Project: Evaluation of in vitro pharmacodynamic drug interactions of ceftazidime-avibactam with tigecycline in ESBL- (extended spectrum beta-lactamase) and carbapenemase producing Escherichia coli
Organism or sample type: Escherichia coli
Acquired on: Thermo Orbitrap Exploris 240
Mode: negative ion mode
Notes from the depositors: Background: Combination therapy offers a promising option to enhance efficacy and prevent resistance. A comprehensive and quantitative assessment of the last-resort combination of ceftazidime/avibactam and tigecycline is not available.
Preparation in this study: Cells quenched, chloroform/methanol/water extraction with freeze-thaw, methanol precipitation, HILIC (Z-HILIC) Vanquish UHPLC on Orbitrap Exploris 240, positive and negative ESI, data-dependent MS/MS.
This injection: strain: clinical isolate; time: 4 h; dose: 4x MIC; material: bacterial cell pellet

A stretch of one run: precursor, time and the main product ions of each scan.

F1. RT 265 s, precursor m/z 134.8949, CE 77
strong (>30%): 134.895
medium (5-30%): 69.986 99.926
weak (<5%): 57.082

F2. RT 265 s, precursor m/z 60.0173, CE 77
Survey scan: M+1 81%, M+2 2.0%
strong (>30%): 60.017

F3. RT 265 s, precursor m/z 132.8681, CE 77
strong (>30%): 132.868
weak (<5%): 40.297 47.542 47.777 66.214

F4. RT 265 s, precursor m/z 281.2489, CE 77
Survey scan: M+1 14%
strong (>30%): 281.248
medium (5-30%): 162.569

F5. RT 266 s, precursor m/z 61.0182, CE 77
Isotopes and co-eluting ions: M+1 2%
strong (>30%): 61.018

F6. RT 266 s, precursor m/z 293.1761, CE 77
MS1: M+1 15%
strong (>30%): 220.147 221.155 236.106
medium (5-30%): 71.014 192.116 221.182 274.882
weak (<5%): 58.039 62.982 76.885 96.960 193.162 276.736

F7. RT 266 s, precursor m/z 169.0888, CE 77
strong (>30%): 48.867 60.181 61.430 152.062 169.089

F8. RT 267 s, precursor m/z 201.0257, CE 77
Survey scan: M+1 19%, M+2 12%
strong (>30%): 59.014
medium (5-30%): 47.155 53.600 55.440 120.404 144.726 189.519 201.024

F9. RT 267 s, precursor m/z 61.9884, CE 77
strong (>30%): 61.988
medium (5-30%): 45.994

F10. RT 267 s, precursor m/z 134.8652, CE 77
strong (>30%): 134.866
medium (5-30%): 99.926
weak (<5%): 110.887

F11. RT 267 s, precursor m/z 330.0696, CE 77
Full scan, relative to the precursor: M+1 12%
strong (>30%): 55.735 57.200 61.602 122.298 137.106 150.295 170.092 274.311

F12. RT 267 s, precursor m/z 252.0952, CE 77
strong (>30%): 153.066 170.092
medium (5-30%): 72.938 94.114

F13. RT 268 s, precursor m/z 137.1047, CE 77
strong (>30%): 137.105
weak (<5%): 53.013 90.096

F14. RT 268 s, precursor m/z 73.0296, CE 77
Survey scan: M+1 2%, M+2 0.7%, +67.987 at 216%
strong (>30%): 73.030
weak (<5%): 64.152

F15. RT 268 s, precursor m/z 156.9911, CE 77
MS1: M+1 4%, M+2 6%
strong (>30%): 59.014

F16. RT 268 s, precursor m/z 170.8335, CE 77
strong (>30%): 154.069 170.834

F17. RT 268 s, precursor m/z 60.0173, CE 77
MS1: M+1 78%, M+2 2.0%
strong (>30%): 60.017

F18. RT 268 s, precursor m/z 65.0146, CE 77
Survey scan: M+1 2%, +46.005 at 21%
strong (>30%): 65.015
weak (<5%): 41.780

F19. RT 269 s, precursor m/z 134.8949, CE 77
strong (>30%): 134.895
medium (5-30%): 52.950 75.945 99.926

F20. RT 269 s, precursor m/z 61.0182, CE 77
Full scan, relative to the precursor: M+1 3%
strong (>30%): 61.018

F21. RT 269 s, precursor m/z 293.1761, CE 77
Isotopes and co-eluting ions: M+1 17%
strong (>30%): 220.147 221.155 236.106
medium (5-30%): 71.014 192.116 193.161 274.882 293.180
weak (<5%): 68.950

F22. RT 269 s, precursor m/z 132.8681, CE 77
strong (>30%): 132.868
weak (<5%): 45.002 45.978 97.860

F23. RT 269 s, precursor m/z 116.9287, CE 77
strong (>30%): 99.926 116.929
medium (5-30%): 44.080 47.696 54.870 72.567 73.830 95.338 103.427

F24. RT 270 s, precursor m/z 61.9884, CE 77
strong (>30%): 61.988
medium (5-30%): 45.994

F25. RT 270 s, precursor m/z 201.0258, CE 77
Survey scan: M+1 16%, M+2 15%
strong (>30%): 59.014
medium (5-30%): 47.612 47.905 50.586 71.449 127.225 188.670

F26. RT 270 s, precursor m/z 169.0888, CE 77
strong (>30%): 45.728 48.437 80.129 89.557 101.640 104.330 121.413 152.063 169.089

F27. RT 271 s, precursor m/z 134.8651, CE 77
strong (>30%): 134.866
medium (5-30%): 99.926
weak (<5%): 46.940 132.931

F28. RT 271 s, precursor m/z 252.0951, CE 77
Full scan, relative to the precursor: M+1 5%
strong (>30%): 153.066 170.092
medium (5-30%): 55.055 129.004 226.738

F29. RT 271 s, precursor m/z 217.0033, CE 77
strong (>30%): 59.014 174.994
medium (5-30%): 58.052 110.943

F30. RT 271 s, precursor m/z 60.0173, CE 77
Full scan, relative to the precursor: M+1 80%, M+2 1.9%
strong (>30%): 60.017
weak (<5%): 59.014

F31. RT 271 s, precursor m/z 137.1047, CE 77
strong (>30%): 137.105
weak (<5%): 46.002 79.883

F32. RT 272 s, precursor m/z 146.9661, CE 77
strong (>30%): 61.988
weak (<5%): 45.994 71.050

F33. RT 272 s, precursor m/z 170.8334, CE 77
strong (>30%): 154.069 170.834
medium (5-30%): 66.037 142.884

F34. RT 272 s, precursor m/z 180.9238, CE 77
strong (>30%): 83.025
medium (5-30%): 54.078 135.863 136.969

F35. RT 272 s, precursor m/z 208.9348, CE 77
strong (>30%): 83.062 88.930 94.499 130.004

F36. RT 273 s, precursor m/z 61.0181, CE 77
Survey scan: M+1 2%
strong (>30%): 61.018

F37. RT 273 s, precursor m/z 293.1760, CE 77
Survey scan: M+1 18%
strong (>30%): 220.147 221.155 236.106
medium (5-30%): 71.014 192.116 293.180
weak (<5%): 53.020 60.074 92.900

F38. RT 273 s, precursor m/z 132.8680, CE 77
strong (>30%): 132.868
weak (<5%): 78.910 88.977 106.044

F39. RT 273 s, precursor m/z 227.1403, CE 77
strong (>30%): 183.114 227.141

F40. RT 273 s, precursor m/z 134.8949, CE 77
strong (>30%): 134.895
medium (5-30%): 55.974 99.926
